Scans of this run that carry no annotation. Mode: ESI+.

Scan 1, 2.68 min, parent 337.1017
mass/charge	Abund
337.103	999
319.169	141
335.225	141
322.085	123
139.037	118
328.662	115
221.942	110
224.091	110
267.113	100
271.083	100
226.104	95
225.007	92
199.037	87
269.088	82
293.900	82
331.214	82
313.195	69
158.983	54

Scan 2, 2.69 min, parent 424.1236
mass/charge	Abund
291.083	999
139.040	511
207.067	426
292.098	270
422.162	256
163.034	241
80.031	232
265.149	227
403.493	227
410.705	227
147.054	223
340.861	223
165.060	218
126.980	213
402.202	213
226.110	208
295.195	204
83.014	199

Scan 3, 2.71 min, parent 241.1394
mass/charge	Abund
223.132	999
133.071	583
174.003	500
210.038	500
95.049	489
179.203	489
117.094	437
177.085	416
136.119	406
239.121	406
197.093	395
239.064	385
241.141	385
196.172	375
239.094	364
220.028	239
238.950	229
201.107	198

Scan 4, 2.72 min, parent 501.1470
mass/charge	Abund
492.653	999
240.136	963
182.051	892
267.084	892
218.996	874
318.100	874
466.572	856
476.074	856
291.126	839
137.063	802
179.064	802
235.132	802
158.928	785
375.043	785
209.081	767
400.082	767
283.143	749
409.480	749

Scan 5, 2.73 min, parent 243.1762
mass/charge	Abund
196.920	999
227.081	816
183.106	783
197.130	783
199.948	733
218.045	733
105.068	683
119.082	683
107.087	666
135.085	666
225.216	633
167.084	549
241.145	433
221.110	416
223.130	316

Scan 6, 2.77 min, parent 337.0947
mass/charge	Abund
308.266	999
193.060	744
248.159	744
335.240	725
100.920	705
258.105	666
298.683	647
255.779	627
332.102	627
223.097	607
335.182	607
121.955	588
202.860	588
259.242	588
291.078	588
283.116	568
276.028	235
321.100	118

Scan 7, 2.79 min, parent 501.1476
mass/charge	Abund
183.036	999
328.106	889
340.079	827
283.155	812
338.103	764
341.953	764
171.017	718
423.063	718
137.064	702
195.098	702
324.120	687
281.134	640
257.137	609
249.016	593
421.970	593
499.111	593
126.978	577
334.832	577

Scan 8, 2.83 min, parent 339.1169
mass/charge	Abund
337.106	999
314.204	244
305.105	213
298.057	188
177.054	159
289.105	159
181.049	149
196.996	149
199.091	145
321.328	145
313.192	142
337.013	142
215.242	135
321.142	135
176.157	124
239.027	124
303.088	124
163.067	120

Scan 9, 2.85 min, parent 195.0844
mass/charge	Abund
195.085	999
135.058	441
151.044	432
98.976	396
133.028	387
138.067	333
188.928	306
176.006	270
136.017	252
174.970	234

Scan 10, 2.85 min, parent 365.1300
mass/charge	Abund
167.066	999
243.103	892
283.066	874
342.192	874
347.307	857
114.912	767
313.097	660
362.772	571
267.830	535
325.135	535
232.120	482
243.050	446
361.443	303
329.886	250
329.922	143

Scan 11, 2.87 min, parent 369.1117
mass/charge	Abund
369.114	999
367.206	242
367.147	228
112.994	136
297.734	136
366.142	132
367.286	129
367.175	125
363.223	107
244.063	73
283.341	55
268.912	48

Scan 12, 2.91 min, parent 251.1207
mass/charge	Abund
251.124	999
229.071	110
213.090	107
157.054	89
219.005	86
249.141	86
249.102	80
193.057	79
128.057	77
155.013	77
221.051	77
177.054	73
197.007	73
211.078	73
129.065	72
169.048	72
203.019	72
220.078	72

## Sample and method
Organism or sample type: Homo sapiens
MS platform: maXis
Sample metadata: material: skin swab; extract: ethanol-water (1:1); method: electrospray ionization (positive), C18 reverse phase, maXis Impact; clinical group: healthy
Project: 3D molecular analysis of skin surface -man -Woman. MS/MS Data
